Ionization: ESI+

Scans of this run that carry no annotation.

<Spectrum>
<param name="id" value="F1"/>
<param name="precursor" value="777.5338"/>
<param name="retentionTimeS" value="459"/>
<moz>85.100 199.132 204.119 271.140 277.203 283.260 309.277 310.277 311.302 312.298 343.115 369.214 393.185 407.934 659.676 705.831 735.507 737.574 757.594 765.508 773.498 773.990 774.487 774.928 775.031 775.493 776.004 777.535</moz>
<intensity>1 1 1 1 1 2 5 1 1 1 1 2 1 1 1 1 1 1 1 1 4 2 4 1 1 25 16 100</intensity>
</Spectrum>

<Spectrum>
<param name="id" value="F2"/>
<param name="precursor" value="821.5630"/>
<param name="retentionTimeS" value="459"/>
<moz>81.069 119.088 133.087 177.113 187.138 199.129 205.067 269.133 283.265 307.183 309.277 311.219 311.287 346.737 393.288 537.274 578.327 771.972 817.572 817.994 818.509 818.991 819.039 819.418 819.519 819.625 820.022 821.558</moz>
<intensity>1 1 1 1 1 2 1 1 2 1 7 1 2 1 1 2 2 1 3 2 4 2 2 1 21 2 10 100</intensity>
</Spectrum>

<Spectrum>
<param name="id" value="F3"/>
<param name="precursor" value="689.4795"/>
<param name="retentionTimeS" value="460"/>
<moz>89.058 109.099 133.085 170.130 175.146 184.077 199.132 209.117 213.154 224.202 227.130 245.139 309.281 311.293 312.296 331.167 351.177 481.779 483.367 504.334 629.446 685.505 686.448 686.943 687.458 687.786 687.948 689.479</moz>
<intensity>2 3 3 2 2 2 4 2 2 2 2 2 4 5 2 2 2 2 3 3 2 2 9 6 11 2 4 100</intensity>
</Spectrum>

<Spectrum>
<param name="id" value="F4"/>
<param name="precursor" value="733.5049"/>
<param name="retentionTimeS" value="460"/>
<moz>113.062 133.088 147.118 158.097 171.101 175.148 197.124 215.128 227.129 265.251 283.263 309.279 311.292 322.241 327.199 381.249 523.371 727.390 729.468 729.781 729.957 730.121 730.467 730.919 730.964 731.472 731.972 733.508</moz>
<intensity>1 2 2 2 2 2 2 2 2 1 2 3 3 2 2 1 2 2 2 1 2 2 5 2 3 21 17 100</intensity>
</Spectrum>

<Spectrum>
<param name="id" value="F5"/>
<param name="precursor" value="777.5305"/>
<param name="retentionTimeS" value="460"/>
<moz>149.132 173.136 177.119 215.126 257.130 259.169 267.123 283.171 283.269 309.277 325.166 333.209 403.217 477.297 493.256 507.334 760.474 763.549 773.474 773.842 774.440 774.492 774.982 775.128 775.362 775.493 776.003 777.533</moz>
<intensity>2 2 2 2 3 1 1 2 2 2 2 2 2 2 2 2 2 2 6 2 3 6 2 2 2 27 17 100</intensity>
</Spectrum>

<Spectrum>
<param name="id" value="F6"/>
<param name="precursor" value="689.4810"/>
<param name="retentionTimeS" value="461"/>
<moz>118.091 121.103 151.085 183.095 184.074 199.133 199.196 221.140 227.204 274.183 283.260 309.279 311.285 312.292 328.204 408.332 668.482 671.432 685.438 685.771 685.913 686.098 686.443 686.949 687.462 687.513 687.945 689.481</moz>
<intensity>2 4 2 2 3 4 2 2 4 2 6 7 3 3 2 2 2 2 3 4 4 5 14 10 14 7 10 100</intensity>
</Spectrum>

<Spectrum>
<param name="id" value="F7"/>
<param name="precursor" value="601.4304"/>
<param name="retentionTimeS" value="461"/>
<moz>89.059 125.095 130.074 133.084 145.068 151.099 177.166 188.108 193.160 213.240 215.053 255.143 257.259 303.196 307.261 309.281 311.292 312.292 413.177 425.357 468.348 519.438 585.328 598.399 598.900 599.398 599.905 601.429</moz>
<intensity>3 6 2 3 2 3 3 2 4 3 2 2 2 2 2 4 9 2 2 2 2 2 3 26 20 12 8 100</intensity>
</Spectrum>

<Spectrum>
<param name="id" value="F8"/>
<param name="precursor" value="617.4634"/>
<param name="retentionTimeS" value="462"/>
<moz>243.939 245.937 247.932 267.941 269.934 274.934 285.951 287.942 289.942 290.929 329.961 331.952 333.951 349.964 351.959 391.974 393.967 411.981 413.977 415.975 455.985 475.994 477.987 540.002 558.020 614.414 615.417 617.460</moz>
<intensity>6 6 4 6 6 4 3 5 8 5 4 9 4 3 5 4 8 4 7 6 9 11 11 16 9 4 8 100</intensity>
</Spectrum>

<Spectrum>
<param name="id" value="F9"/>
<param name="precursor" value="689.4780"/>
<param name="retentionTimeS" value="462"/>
<moz>133.088 169.124 171.103 173.117 184.079 187.148 199.133 215.124 271.204 279.229 283.265 289.158 309.286 321.249 349.181 354.254 407.083 425.365 644.406 664.445 685.759 685.951 686.115 686.443 686.945 687.442 687.942 689.481</moz>
<intensity>4 2 2 2 3 3 5 2 2 2 5 2 9 4 2 2 2 3 2 3 5 4 6 11 13 32 8 100</intensity>
</Spectrum>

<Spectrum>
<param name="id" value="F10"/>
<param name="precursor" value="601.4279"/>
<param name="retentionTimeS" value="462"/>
<moz>118.094 125.096 133.085 171.127 173.129 177.115 185.113 199.133 229.210 309.290 310.275 310.291 311.298 317.158 403.213 414.713 426.336 427.345 563.312 583.423 594.382 594.919 597.869 598.396 598.903 599.406 599.599 601.432</moz>
<intensity>3 4 3 3 3 3 3 7 3 3 3 4 12 4 3 3 5 3 4 3 3 3 3 41 14 18 3 100</intensity>
</Spectrum>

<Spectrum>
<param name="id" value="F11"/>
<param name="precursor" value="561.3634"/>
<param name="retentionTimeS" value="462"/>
<moz>97.084 97.992 133.089 143.077 177.105 184.126 209.023 215.181 217.107 221.118 311.291 312.300 319.193 333.256 407.224 485.330 493.816 504.314 514.480 545.435 550.384 558.360 558.411 558.886 559.343 559.404 559.842 561.366</moz>
<intensity>3 4 6 3 5 5 4 3 4 3 15 8 3 3 3 4 5 3 4 3 4 6 27 5 13 14 11 100</intensity>
</Spectrum>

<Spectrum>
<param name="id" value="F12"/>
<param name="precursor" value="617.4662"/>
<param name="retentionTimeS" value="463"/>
<moz>204.971 212.916 227.927 243.941 245.936 246.919 247.930 267.939 287.946 288.933 289.941 290.928 292.926 329.956 331.951 351.958 352.949 373.960 393.968 413.976 455.991 475.991 477.987 540.009 558.016 614.429 615.417 617.460</moz>
<intensity>4 5 3 7 12 5 3 3 5 3 8 4 3 5 8 7 3 4 11 10 6 8 15 16 10 5 11 100</intensity>
</Spectrum>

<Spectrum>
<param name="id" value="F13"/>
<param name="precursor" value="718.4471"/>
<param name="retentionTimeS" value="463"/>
<moz>89.059 97.108 133.083 171.134 177.113 199.133 215.124 227.201 239.167 309.277 311.286 321.246 359.298 417.216 496.352 632.908 651.401 700.435 714.591 714.773 715.116 715.476 715.780 715.959 716.446 716.484 716.924 718.451</moz>
<intensity>8 10 28 9 9 22 12 9 11 19 9 9 9 9 8 11 8 8 9 11 22 62 9 36 51 59 34 100</intensity>
</Spectrum>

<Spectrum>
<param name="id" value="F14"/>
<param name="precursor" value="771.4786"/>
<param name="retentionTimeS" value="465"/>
<moz>89.059 99.045 133.097 163.111 177.111 215.127 223.206 239.152 265.159 289.189 299.235 309.276 310.280 311.297 331.187 427.366 443.221 760.985 767.467 767.546 767.970 768.419 768.484 768.810 768.985 769.390 769.493 771.480</moz>
<intensity>6 6 8 6 5 10 7 4 4 5 5 18 7 18 4 5 5 5 15 10 26 9 28 5 17 6 17 100</intensity>
</Spectrum>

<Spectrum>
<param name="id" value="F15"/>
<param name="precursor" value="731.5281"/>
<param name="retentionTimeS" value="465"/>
<moz>89.057 121.080 125.100 143.080 145.100 215.127 271.145 278.245 309.274 310.273 311.293 321.260 342.151 347.222 405.202 430.293 587.354 631.414 706.999 711.522 719.491 727.449 727.955 728.458 728.958 729.478 729.991 731.527</moz>
<intensity>4 6 3 3 3 16 3 4 10 3 16 5 3 4 3 3 3 4 3 3 3 17 44 28 9 23 5 100</intensity>
</Spectrum>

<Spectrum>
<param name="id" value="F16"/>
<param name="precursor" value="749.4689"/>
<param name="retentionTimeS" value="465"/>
<moz>89.061 109.095 137.113 145.102 151.092 162.992 215.131 216.129 253.198 283.265 307.261 309.282 311.291 317.197 651.362 708.479 731.471 736.978 745.470 745.535 745.959 746.464 746.542 746.985 747.482 747.539 747.963 749.467</moz>
<intensity>6 5 4 5 4 5 20 4 7 6 6 9 14 4 4 5 5 4 11 6 14 19 9 13 23 26 4 100</intensity>
</Spectrum>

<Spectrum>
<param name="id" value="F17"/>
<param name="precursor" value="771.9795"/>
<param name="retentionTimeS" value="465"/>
<moz>133.085 177.111 199.133 207.104 215.126 247.829 279.146 283.272 309.275 311.294 312.296 323.251 355.234 373.236 437.315 444.246 624.407 680.654 753.546 765.489 767.970 768.489 768.984 769.466 769.514 769.962 769.990 771.980</moz>
<intensity>27 15 9 10 30 16 8 12 31 37 18 11 7 12 10 8 10 8 8 12 12 35 33 24 42 11 11 100</intensity>
</Spectrum>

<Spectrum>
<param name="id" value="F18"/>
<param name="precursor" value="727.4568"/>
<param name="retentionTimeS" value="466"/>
<moz>89.061 133.081 177.113 189.111 208.139 209.112 215.125 227.129 243.132 278.243 283.259 284.268 309.275 311.294 312.298 453.244 467.384 472.265 584.406 723.414 723.923 723.984 724.452 724.532 724.945 724.974 725.479 727.454</moz>
<intensity>7 4 4 5 4 4 11 4 3 3 6 3 15 23 8 4 4 3 3 4 5 4 18 7 8 12 15 100</intensity>
</Spectrum>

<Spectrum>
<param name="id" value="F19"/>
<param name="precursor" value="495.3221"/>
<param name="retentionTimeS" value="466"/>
<moz>87.050 89.060 97.061 102.052 136.093 183.216 186.132 199.120 201.132 215.126 242.181 248.052 285.017 287.102 311.292 313.267 329.189 337.272 346.075 361.312 371.259 411.293 441.359 453.342 455.341 493.306 493.355 495.322</moz>
<intensity>6 11 3 4 4 4 4 4 4 3 4 4 4 4 20 3 5 5 5 4 4 5 6 6 3 7 10 100</intensity>
</Spectrum>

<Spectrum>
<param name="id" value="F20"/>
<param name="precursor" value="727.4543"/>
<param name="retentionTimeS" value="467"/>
<moz>89.062 133.085 135.111 163.106 191.106 199.126 215.126 216.131 227.128 265.143 307.265 309.276 311.296 435.234 453.260 483.373 484.376 676.815 709.536 723.439 723.508 723.947 724.444 724.490 724.966 725.458 725.952 727.450</moz>
<intensity>12 6 6 5 4 5 6 6 9 13 4 12 26 8 5 5 4 4 6 4 4 10 10 14 12 18 9 100</intensity>
</Spectrum>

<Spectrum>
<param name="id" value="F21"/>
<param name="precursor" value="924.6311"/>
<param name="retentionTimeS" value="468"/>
<moz>89.058 227.199 228.206 307.253 310.287 311.298 312.292 464.346 639.358 920.608 921.610 921.673 922.035 922.580 922.643 923.036 923.077 924.633</moz>
<intensity>2 4 2 2 1 2 2 1 2 3 4 2 2 3 2 2 3 100</intensity>
</Spectrum>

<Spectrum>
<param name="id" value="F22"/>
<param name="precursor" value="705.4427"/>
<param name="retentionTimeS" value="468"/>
<moz>89.058 129.091 133.084 138.095 177.116 199.133 215.130 259.153 283.256 308.258 309.283 311.293 312.297 435.257 521.378 540.457 541.463 571.369 685.491 694.949 701.477 701.893 702.467 702.949 703.406 703.462 703.779 705.441</moz>
<intensity>13 4 10 4 5 6 15 6 4 6 11 27 10 5 4 7 6 7 4 4 10 9 11 10 14 24 4 100</intensity>
</Spectrum>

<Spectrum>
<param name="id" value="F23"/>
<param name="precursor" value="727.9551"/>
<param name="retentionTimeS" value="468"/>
<moz>107.049 133.085 181.120 191.110 215.124 227.126 309.277 310.276 311.295 331.192 435.237 453.239 471.307 483.377 521.389 539.396 630.938 688.421 709.502 723.940 723.984 724.451 724.510 724.969 725.476 725.535 725.976 727.956</moz>
<intensity>8 9 7 8 8 10 8 9 31 7 10 9 9 8 17 9 6 9 12 7 8 15 12 8 56 14 17 100</intensity>
</Spectrum>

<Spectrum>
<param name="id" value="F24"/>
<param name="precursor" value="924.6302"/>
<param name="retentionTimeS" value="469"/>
<moz>93.070 184.081 227.199 303.183 309.282 311.308 347.183 366.156 562.334 597.389 632.102 639.354 677.975 789.950 840.539 859.984 920.601 920.882 921.089 921.497 921.607 922.020 922.255 922.617 922.671 922.916 923.064 924.631</moz>
<intensity>1 2 9 1 2 2 1 2 2 2 2 3 1 2 2 2 3 1 2 2 8 4 1 4 2 2 4 100</intensity>
</Spectrum>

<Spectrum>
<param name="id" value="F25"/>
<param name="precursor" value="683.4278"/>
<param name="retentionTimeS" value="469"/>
<moz>133.083 143.120 171.114 213.168 215.128 227.196 244.201 305.150 309.280 310.276 311.295 312.295 342.237 411.219 423.361 452.270 521.387 564.354 628.782 663.422 669.447 673.438 679.788 679.938 680.469 680.928 681.455 683.426</moz>
<intensity>6 3 3 3 10 6 3 3 5 4 20 13 3 3 3 3 3 3 4 5 3 3 3 3 9 4 28 100</intensity>
</Spectrum>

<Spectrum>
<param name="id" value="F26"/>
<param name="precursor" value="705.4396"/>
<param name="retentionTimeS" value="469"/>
<moz>81.069 89.056 97.923 149.095 151.078 188.137 193.119 215.128 303.173 309.281 311.291 312.300 313.301 345.244 541.450 701.478 701.915 702.427 702.501 702.588 702.639 702.921 702.961 702.996 703.396 703.481 703.665 705.439</moz>
<intensity>5 4 3 3 3 4 4 10 3 14 34 10 4 3 3 7 5 10 4 4 4 5 5 4 14 20 6 100</intensity>
</Spectrum>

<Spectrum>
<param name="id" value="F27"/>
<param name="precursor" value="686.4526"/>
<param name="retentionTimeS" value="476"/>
<moz>97.099 133.085 139.149 155.099 177.113 213.099 227.131 243.156 245.228 265.164 309.276 311.295 312.297 313.304 380.782 441.369 495.363 557.434 560.851 616.451 683.408 683.455 683.572 683.779 683.926 683.971 684.485 686.450</moz>
<intensity>2 3 2 2 2 2 5 2 2 3 3 7 10 6 3 2 2 2 2 2 2 5 2 2 7 17 12 100</intensity>
</Spectrum>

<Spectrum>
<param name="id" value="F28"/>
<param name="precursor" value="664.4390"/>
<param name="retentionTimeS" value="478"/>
<moz>89.060 117.093 133.087 157.097 171.141 175.148 178.114 184.073 188.105 201.158 221.141 222.139 307.265 311.295 375.200 376.203 380.284 515.374 647.466 653.454 653.943 659.474 660.475 660.604 661.475 661.952 662.469 664.438</moz>
<intensity>7 2 3 2 1 2 1 6 3 2 2 2 1 2 2 2 2 2 2 2 2 6 45 2 100 3 26 89</intensity>
</Spectrum>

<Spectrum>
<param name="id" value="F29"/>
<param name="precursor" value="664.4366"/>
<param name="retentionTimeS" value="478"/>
<moz>89.060 137.135 166.091 177.109 184.071 188.108 201.134 221.137 243.148 254.149 309.280 311.294 337.322 353.231 451.301 565.900 639.435 653.974 659.463 660.383 660.473 661.476 661.570 661.952 662.379 662.479 662.632 664.440</moz>
<intensity>3 2 2 4 4 2 2 3 2 2 3 6 2 2 2 2 2 2 2 2 42 100 2 8 2 32 2 76</intensity>
</Spectrum>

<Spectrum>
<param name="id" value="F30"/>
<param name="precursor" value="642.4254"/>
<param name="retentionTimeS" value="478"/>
<moz>89.058 102.067 117.095 124.080 133.085 177.111 188.106 221.140 227.126 254.138 265.166 283.266 311.292 312.297 313.301 358.272 452.357 469.354 583.355 632.458 635.935 639.417 639.451 639.949 640.055 640.441 640.890 642.425</moz>
<intensity>3 1 2 2 3 3 1 1 2 2 2 1 5 10 3 1 2 2 1 2 1 2 3 5 2 4 2 100</intensity>
</Spectrum>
